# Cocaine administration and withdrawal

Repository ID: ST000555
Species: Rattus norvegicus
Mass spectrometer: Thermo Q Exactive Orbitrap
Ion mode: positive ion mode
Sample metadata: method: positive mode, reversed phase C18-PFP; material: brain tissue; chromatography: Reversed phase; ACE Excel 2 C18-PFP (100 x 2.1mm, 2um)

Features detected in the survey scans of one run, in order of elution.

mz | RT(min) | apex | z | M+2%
587.7 | 0.63 | 7.0e4 | - | -
603.9 | 0.63 | 7.0e4 | - | -
846.0 | 0.63 | 6.5e4 | 1 | -
367.9 | 0.63 | 6.2e4 | - | -
451.8 | 0.63 | 6.1e4 | - | -
671.6 | 0.63 | 6.0e4 | 1 | -
632.7 | 0.63 | 5.9e4 | - | -
109.0 | 0.63 | 5.9e4 | - | -
699.7 | 0.63 | 5.9e4 | - | -
200.2 | 0.63 | 5.8e4 | - | -
648.6 | 0.63 | 5.7e4 | - | -
664.8 | 0.63 | 5.5e4 | 1 | -
974.9 | 0.63 | 5.4e4 | 1 | -
947.6 | 0.63 | 5.3e4 | - | -
805.6 | 0.63 | 5.3e4 | - | -
552.1 | 0.63 | 5.3e4 | - | -
612.7 | 0.63 | 5.3e4 | - | -
952.7 | 0.63 | 5.2e4 | - | -
662.0 | 0.63 | 5.1e4 | - | -
686.9 | 0.63 | 5.0e4 | - | -
675.4 | 0.63 | 5.0e4 | - | -
530.8 | 0.63 | 5.0e4 | - | -
564.2 | 0.63 | 4.9e4 | - | -
866.1 | 0.63 | 4.8e4 | - | -
284.0 | 0.63 | 4.8e4 | - | -
720.3 | 0.63 | 4.8e4 | - | -
622.9 | 0.63 | 4.7e4 | - | -
677.8 | 0.63 | 4.7e4 | - | -
745.9 | 0.63 | 4.7e4 | - | -
621.9 | 0.63 | 4.5e4 | - | -
926.6 | 0.63 | 4.4e4 | - | -
533.1 | 0.63 | 4.4e4 | - | -
620.2 | 0.63 | 4.4e4 | - | -
963.6 | 0.63 | 4.4e4 | - | -
573.3 | 0.63 | 4.3e4 | - | -
654.2 | 0.63 | 4.3e4 | - | -
657.0 | 0.63 | 4.2e4 | - | -
625.0 | 0.63 | 4.0e4 | - | -
710.6 | 0.63 | 4.0e4 | - | -
626.1 | 0.63 | 4.0e4 | - | -
854.3 | 0.63 | 3.9e4 | - | -
468.0 | 0.63 | 3.5e4 | - | -
688.8 | 0.63 | 3.5e4 | - | -
227.1 | 0.63 | 3.5e4 | - | -
592.0 | 0.63 | 3.4e4 | - | -
841.0 | 0.63 | 3.4e4 | - | -
694.1 | 0.63 | 3.3e4 | - | -
178.2 | 0.64 | 1.1e5 | - | -
280.8 | 0.64 | 1.0e5 | - | -
189.3 | 0.64 | 9.5e4 | - | -
652.6 | 0.64 | 9.3e4 | - | -
596.7 | 0.64 | 9.1e4 | 1 | -
579.9 | 0.64 | 9.0e4 | - | -
943.2 | 0.64 | 8.8e4 | 1 | -
736.0 | 0.64 | 8.5e4 | 1 | -
828.1 | 0.64 | 8.3e4 | 1 | -
984.1 | 0.64 | 8.2e4 | 1 | -
918.4 | 0.64 | 8.2e4 | 1 | -
296.8 | 0.64 | 8.1e4 | - | -
986.6 | 0.64 | 7.8e4 | 1 | -
876.2 | 0.64 | 7.8e4 | - | -
682.8 | 0.64 | 7.7e4 | - | -
778.6 | 0.64 | 7.7e4 | - | -
663.7 | 0.64 | 7.3e4 | - | -
684.8 | 0.64 | 7.3e4 | - | -
911.3 | 0.64 | 6.9e4 | - | -
600.9 | 0.64 | 6.8e4 | - | -
580.9 | 0.64 | 6.8e4 | - | -
788.5 | 0.64 | 6.7e4 | - | -
936.8 | 0.64 | 6.7e4 | - | -
942.2 | 0.64 | 6.6e4 | - | -
700.8 | 0.64 | 6.6e4 | - | -
994.6 | 0.64 | 6.4e4 | 1 | -
740.7 | 0.64 | 6.4e4 | - | -
722.7 | 0.64 | 6.3e4 | - | -
967.4 | 0.64 | 6.2e4 | - | -
811.1 | 0.64 | 6.2e4 | 1 | -
972.0 | 0.64 | 6.2e4 | 1 | -
910.4 | 0.64 | 6.1e4 | - | -
874.1 | 0.64 | 6.1e4 | 1 | -
849.8 | 0.64 | 6.0e4 | - | -
920.9 | 0.64 | 6.0e4 | - | -
859.9 | 0.64 | 6.0e4 | - | -
906.5 | 0.64 | 5.9e4 | 1 | -
776.4 | 0.64 | 5.9e4 | - | -
886.4 | 0.64 | 5.9e4 | - | -
751.7 | 0.64 | 5.8e4 | - | -
899.9 | 0.64 | 5.8e4 | 1 | -
802.8 | 0.64 | 5.6e4 | - | -
646.1 | 0.64 | 5.6e4 | - | -
605.9 | 0.64 | 5.6e4 | - | -
797.1 | 0.64 | 5.6e4 | - | -
594.0 | 0.64 | 5.6e4 | - | -
922.6 | 0.64 | 5.5e4 | - | -
716.7 | 0.64 | 5.5e4 | - | -
616.6 | 0.64 | 5.5e4 | - | -
847.7 | 0.64 | 5.5e4 | - | -
538.6 | 0.64 | 5.5e4 | - | -
784.5 | 0.64 | 5.4e4 | - | -
642.8 | 0.64 | 5.4e4 | - | -
578.1 | 0.64 | 5.4e4 | - | -
893.7 | 0.64 | 5.3e4 | - | -
671.0 | 0.64 | 5.3e4 | - | -
507.2 | 0.64 | 5.3e4 | - | -
544.7 | 0.64 | 5.3e4 | - | -
864.1 | 0.64 | 5.2e4 | - | -
723.6 | 0.64 | 5.2e4 | 1 | -
604.9 | 0.64 | 5.1e4 | - | -
868.0 | 0.64 | 5.0e4 | - | -
772.6 | 0.64 | 5.0e4 | 1 | -
487.7 | 0.64 | 5.0e4 | - | -
826.6 | 0.64 | 4.8e4 | 1 | -
607.7 | 0.64 | 4.8e4 | - | -
831.7 | 0.64 | 4.7e4 | - | -
556.8 | 0.64 | 4.7e4 | - | -
907.4 | 0.64 | 4.7e4 | 1 | -
696.8 | 0.64 | 4.6e4 | - | -
635.5 | 0.64 | 4.6e4 | - | -
483.9 | 0.64 | 4.6e4 | - | -
805.0 | 0.64 | 4.6e4 | - | -
586.0 | 0.64 | 4.6e4 | - | -
623.9 | 0.64 | 4.6e4 | - | -
734.1 | 0.64 | 4.5e4 | 1 | -
536.9 | 0.64 | 4.5e4 | - | -
968.8 | 0.64 | 4.5e4 | 1 | -
877.6 | 0.64 | 4.5e4 | - | -
890.7 | 0.64 | 4.5e4 | - | -
637.8 | 0.64 | 4.5e4 | - | -
703.0 | 0.64 | 4.4e4 | - | -
570.7 | 0.64 | 4.4e4 | - | -
669.8 | 0.64 | 4.4e4 | - | -
695.7 | 0.64 | 4.3e4 | - | -
987.3 | 0.64 | 4.3e4 | - | -
651.6 | 0.64 | 4.2e4 | - | -
744.6 | 0.64 | 4.2e4 | - | -
453.8 | 0.64 | 4.2e4 | - | -
726.9 | 0.64 | 4.1e4 | - | -
757.6 | 0.64 | 4.1e4 | - | -
478.0 | 0.64 | 4.1e4 | - | -
961.9 | 0.64 | 4.1e4 | 1 | -
839.3 | 0.64 | 4.0e4 | - | -
521.7 | 0.64 | 4.0e4 | - | -
498.8 | 0.64 | 4.0e4 | - | -
520.6 | 0.64 | 3.9e4 | - | -
584.0 | 0.64 | 3.9e4 | - | -
673.9 | 0.64 | 3.9e4 | - | -
992.0 | 0.64 | 3.8e4 | - | -
506.0 | 0.64 | 3.8e4 | - | -
915.2 | 0.64 | 3.8e4 | - | -
885.3 | 0.64 | 3.7e4 | - | -
824.7 | 0.64 | 3.6e4 | 1 | -
712.3 | 0.64 | 3.5e4 | - | -
576.1 | 0.64 | 3.5e4 | - | -
568.5 | 0.64 | 3.4e4 | - | -
253.0 | 0.65 | 1.5e5 | - | -
206.2 | 0.65 | 1.4e5 | - | -
180.1 | 0.65 | 1.1e5 | - | -
868.8 | 0.65 | 9.9e4 | - | -
930.8 | 0.65 | 9.6e4 | - | -
825.1 | 0.65 | 9.4e4 | 1 | -
857.6 | 0.65 | 9.1e4 | - | -
898.0 | 0.65 | 8.8e4 | 1 | -
100.2 | 0.65 | 8.7e4 | - | -
761.9 | 0.65 | 8.4e4 | - | -
835.4 | 0.65 | 8.4e4 | 1 | -
949.6 | 0.65 | 8.3e4 | 1 | -
965.8 | 0.65 | 8.2e4 | - | -
755.1 | 0.65 | 8.1e4 | - | -
881.9 | 0.65 | 7.8e4 | - | -
904.5 | 0.65 | 7.7e4 | - | -
927.7 | 0.65 | 7.6e4 | 1 | -
842.6 | 0.65 | 7.6e4 | - | -
855.5 | 0.65 | 7.5e4 | - | -
713.7 | 0.65 | 7.5e4 | - | -
599.9 | 0.65 | 7.4e4 | - | -
935.3 | 0.65 | 7.4e4 | 1 | -
933.5 | 0.65 | 7.3e4 | 1 | -
753.9 | 0.65 | 7.3e4 | - | -
932.2 | 0.65 | 7.2e4 | - | -
983.5 | 0.65 | 7.2e4 | - | -
786.3 | 0.65 | 7.2e4 | 1 | -
635.9 | 0.65 | 7.1e4 | 1 | -
871.1 | 0.65 | 7.1e4 | - | -
246.3 | 0.65 | 6.9e4 | - | -
758.5 | 0.65 | 6.9e4 | 1 | -
989.9 | 0.65 | 6.8e4 | - | -
789.3 | 0.65 | 6.6e4 | - | -
843.5 | 0.65 | 6.6e4 | - | -
929.9 | 0.65 | 6.6e4 | - | -
894.6 | 0.65 | 6.6e4 | - | -
923.2 | 0.65 | 6.5e4 | 1 | -
592.6 | 0.65 | 6.4e4 | - | -
915.6 | 0.65 | 6.4e4 | 1 | -
833.5 | 0.65 | 6.4e4 | 1 | -
770.9 | 0.65 | 6.4e4 | - | -
779.5 | 0.65 | 6.4e4 | 1 | -
623.5 | 0.65 | 6.3e4 | - | -
667.1 | 0.65 | 6.3e4 | - | -
602.0 | 0.65 | 6.2e4 | - | -
715.5 | 0.65 | 6.2e4 | - | -
849.2 | 0.65 | 6.2e4 | - | -
698.0 | 0.65 | 6.2e4 | - | -
960.2 | 0.65 | 6.1e4 | - | -
980.5 | 0.65 | 6.1e4 | - | -
970.4 | 0.65 | 6.0e4 | 1 | -
701.8 | 0.65 | 6.0e4 | - | -
708.7 | 0.65 | 5.9e4 | - | -
808.7 | 0.65 | 5.8e4 | - | -
727.5 | 0.65 | 5.7e4 | - | -
522.8 | 0.65 | 5.7e4 | - | -
792.0 | 0.65 | 5.7e4 | - | -
649.5 | 0.65 | 5.6e4 | - | -
566.8 | 0.65 | 5.5e4 | 1 | -
913.2 | 0.65 | 5.5e4 | - | -
818.6 | 0.65 | 5.5e4 | - | -
480.7 | 0.65 | 5.4e4 | - | -
741.9 | 0.65 | 5.4e4 | - | -
640.2 | 0.65 | 5.3e4 | - | -
959.0 | 0.65 | 5.3e4 | - | -
909.7 | 0.65 | 5.3e4 | - | -
690.0 | 0.65 | 5.2e4 | - | -
661.2 | 0.65 | 5.2e4 | - | -
896.5 | 0.65 | 5.2e4 | 1 | -
743.0 | 0.65 | 5.2e4 | - | -
938.5 | 0.65 | 5.0e4 | 1 | -
718.2 | 0.65 | 5.0e4 | - | -
801.3 | 0.65 | 5.0e4 | - | -
674.8 | 0.65 | 5.0e4 | - | -
720.8 | 0.65 | 5.0e4 | - | -
866.9 | 0.65 | 5.0e4 | - | -
609.8 | 0.65 | 4.9e4 | - | -
892.6 | 0.65 | 4.8e4 | - | -
878.0 | 0.65 | 4.8e4 | 1 | -
958.1 | 0.65 | 4.8e4 | - | -
682.0 | 0.65 | 4.7e4 | - | -
606.8 | 0.65 | 4.7e4 | - | -
591.0 | 0.65 | 4.7e4 | - | -
947.9 | 0.65 | 4.7e4 | - | -
719.4 | 0.65 | 4.7e4 | - | -
863.1 | 0.65 | 4.7e4 | - | -
812.9 | 0.65 | 4.6e4 | - | -
815.7 | 0.65 | 4.6e4 | - | -
712.8 | 0.65 | 4.5e4 | - | -
799.5 | 0.65 | 4.5e4 | - | -
692.2 | 0.65 | 4.5e4 | - | -
763.6 | 0.65 | 4.4e4 | - | -
737.8 | 0.65 | 4.4e4 | - | -
527.9 | 0.65 | 4.3e4 | - | -
783.8 | 0.65 | 4.3e4 | - | -
992.6 | 0.65 | 4.2e4 | - | -
729.7 | 0.65 | 4.1e4 | - | -
999.6 | 0.65 | 4.1e4 | - | -
711.0 | 0.65 | 4.1e4 | - | -
641.7 | 0.65 | 4.1e4 | - | -
851.5 | 0.65 | 3.9e4 | - | -
977.6 | 0.65 | 3.9e4 | - | -
912.0 | 0.65 | 3.7e4 | - | -
545.7 | 0.65 | 3.7e4 | - | -
615.9 | 0.65 | 3.6e4 | - | -
419.7 | 0.65 | 3.6e4 | - | -
861.3 | 0.65 | 3.6e4 | - | -
575.0 | 0.65 | 3.5e4 | - | -
318.1 | 0.65 | 1.2e5 | - | -
358.3 | 0.65 | 8.6e4 | - | -
238.1 | 0.65 | 7.5e4 | - | -
997.5 | 0.65 | 6.7e4 | - | -
267.2 | 0.65 | 3.9e4 | - | -
800.7 | 0.65 | 3.8e4 | - | -
814.9 | 0.65 | 3.4e4 | - | -
855.2 | 0.65 | 3.3e4 | - | -
126.2 | 0.66 | 1.4e5 | - | -
367.2 | 0.66 | 1.3e5 | - | -
142.2 | 0.66 | 1.3e5 | - | -
399.1 | 0.66 | 1.3e5 | - | -
308.9 | 0.66 | 9.1e4 | - | -
231.0 | 0.66 | 6.9e4 | - | -
872.9 | 0.66 | 5.7e4 | - | -
937.7 | 0.66 | 5.3e4 | - | -
830.9 | 0.66 | 5.0e4 | - | -
948.6 | 0.66 | 4.7e4 | - | -
523.9 | 0.66 | 4.3e4 | - | -
809.4 | 0.66 | 3.9e4 | - | -
946.6 | 0.66 | 3.8e4 | - | -
890.3 | 0.66 | 3.8e4 | - | -
926.2 | 0.66 | 3.8e4 | - | -
653.2 | 0.66 | 3.6e4 | - | -
748.7 | 0.66 | 3.5e4 | - | -
923.7 | 0.66 | 3.4e4 | - | -
340.9 | 0.66 | 7.8e4 | - | -
179.1 | 0.66 | 6.1e4 | - | -
905.3 | 0.66 | 6.0e4 | - | -
441.2 | 0.66 | 5.5e4 | - | -
726.3 | 0.66 | 4.5e4 | - | -
743.8 | 0.66 | 4.2e4 | - | -
777.9 | 0.66 | 3.9e4 | - | -
924.9 | 0.66 | 3.9e4 | - | -
261.4 | 0.66 | 3.3e4 | - | -
431.0 | 0.67 | 7.5e4 | - | -
370.6 | 0.67 | 4.2e4 | - | -
978.3 | 0.67 | 3.6e4 | - | -
209.0 | 0.68 | 1.5e5 | - | -
362.7 | 0.68 | 1.3e5 | 1 | -
272.9 | 0.68 | 1.2e5 | - | -
294.1 | 0.68 | 4.7e4 | - | -
930.6 | 0.68 | 4.5e4 | - | -
130.2 | 0.68 | 9.9e4 | - | -
292.1 | 0.68 | 4.4e4 | - | -
242.0 | 0.68 | 3.6e4 | - | -
265.1 | 0.69 | 1.5e5 | - | -
180.1 | 0.69 | 8.3e4 | - | -
306.0 | 0.69 | 4.7e4 | - | -
319.9 | 0.69 | 1.4e5 | 1 | 10
333.8 | 0.69 | 1.3e5 | - | -
174.2 | 0.69 | 7.9e4 | - | -
367.8 | 0.69 | 5.6e4 | - | -
333.1 | 0.69 | 4.0e4 | - | -
230.1 | 0.69 | 3.8e4 | 1 | -
218.1 | 0.69 | 3.7e4 | - | -
465.7 | 0.70 | 1.5e5 | 1 | -
202.0 | 0.70 | 1.4e5 | - | -
285.0 | 0.70 | 1.3e5 | - | -
342.9 | 0.70 | 1.3e5 | - | -
357.0 | 0.70 | 1.2e5 | - | -
332.0 | 0.70 | 1.0e5 | - | -
181.0 | 0.70 | 9.3e4 | - | -
481.9 | 0.70 | 9.2e4 | 1 | 7
378.2 | 0.70 | 6.6e4 | 1 | -
339.1 | 0.70 | 6.1e4 | - | -
356.2 | 0.70 | 6.0e4 | - | -
171.2 | 0.70 | 5.7e4 | - | -
458.7 | 0.70 | 5.7e4 | - | -
348.8 | 0.70 | 5.5e4 | - | -
375.0 | 0.70 | 5.4e4 | - | -
187.3 | 0.70 | 5.3e4 | - | -
343.8 | 0.70 | 5.3e4 | - | -
245.7 | 0.70 | 5.1e4 | - | -
201.3 | 0.70 | 4.7e4 | - | -
313.9 | 0.70 | 3.8e4 | - | -
448.9 | 0.70 | 3.6e4 | - | -
352.9 | 0.71 | 1.0e5 | 1 | -
261.0 | 0.71 | 9.7e4 | - | -
159.1 | 0.71 | 8.9e4 | - | -
472.7 | 0.71 | 8.3e4 | - | -
268.1 | 0.71 | 6.6e4 | - | -
197.0 | 0.71 | 5.2e4 | - | -
359.0 | 0.71 | 5.2e4 | - | -
344.9 | 0.71 | 4.9e4 | - | -
302.0 | 0.72 | 8.4e4 | - | -
152.2 | 0.72 | 6.1e4 | - | -
528.8 | 0.72 | 5.2e4 | - | -
342.2 | 0.72 | 4.7e4 | - | -
880.3 | 0.72 | 4.3e4 | - | -
123.2 | 0.72 | 3.5e4 | - | -
214.1 | 0.72 | 3.3e4 | - | -
147.3 | 0.72 | 1.4e5 | - | -
247.1 | 0.72 | 1.2e5 | - | -
522.8 | 0.72 | 9.4e4 | - | -
131.1 | 0.72 | 8.5e4 | - | -
304.3 | 0.72 | 6.7e4 | - | -
129.2 | 0.72 | 6.4e4 | - | -
262.1 | 0.72 | 5.2e4 | - | -
486.7 | 0.72 | 4.4e4 | - | -
538.5 | 0.72 | 4.1e4 | - | -
880.8 | 0.72 | 3.8e4 | - | -
194.9 | 0.73 | 1.4e5 | - | -
188.1 | 0.73 | 8.4e4 | - | -
529.9 | 0.73 | 8.1e4 | 1 | -
264.8 | 0.73 | 6.9e4 | - | -
489.1 | 0.73 | 6.8e4 | - | -
266.2 | 0.73 | 6.3e4 | - | -
190.2 | 0.73 | 5.2e4 | - | -
182.1 | 0.73 | 4.9e4 | - | -
416.8 | 0.73 | 4.5e4 | - | -
511.9 | 0.73 | 3.7e4 | - | -
454.9 | 0.73 | 3.7e4 | - | -
165.1 | 0.73 | 3.4e4 | - | -
666.7 | 0.74 | 1.4e5 | 1 | -
195.9 | 0.74 | 1.4e5 | - | -
684.1 | 0.74 | 1.3e5 | - | -
446.0 | 0.74 | 1.1e5 | 1 | -
328.1 | 0.74 | 9.5e4 | - | -
698.8 | 0.74 | 9.3e4 | - | -
648.8 | 0.74 | 7.9e4 | 1 | -
402.9 | 0.74 | 7.0e4 | 1 | 23
697.9 | 0.74 | 6.3e4 | - | -
715.9 | 0.74 | 5.5e4 | - | -
957.4 | 0.74 | 4.8e4 | - | -
643.8 | 0.74 | 4.7e4 | - | -
374.2 | 0.74 | 4.1e4 | - | -
157.2 | 0.74 | 1.1e5 | - | -
220.1 | 0.74 | 5.5e4 | - | -
666.3 | 0.74 | 4.6e4 | - | -
799.3 | 0.75 | 9.2e4 | 1 | -
177.0 | 0.75 | 8.1e4 | - | -
845.6 | 0.75 | 3.7e4 | - | -
288.0 | 0.75 | 3.6e4 | - | -
503.9 | 0.76 | 1.0e5 | - | -
112.0 | 0.76 | 6.4e4 | - | -
847.8 | 0.76 | 4.5e4 | 1 | -
472.1 | 0.76 | 3.5e4 | - | -
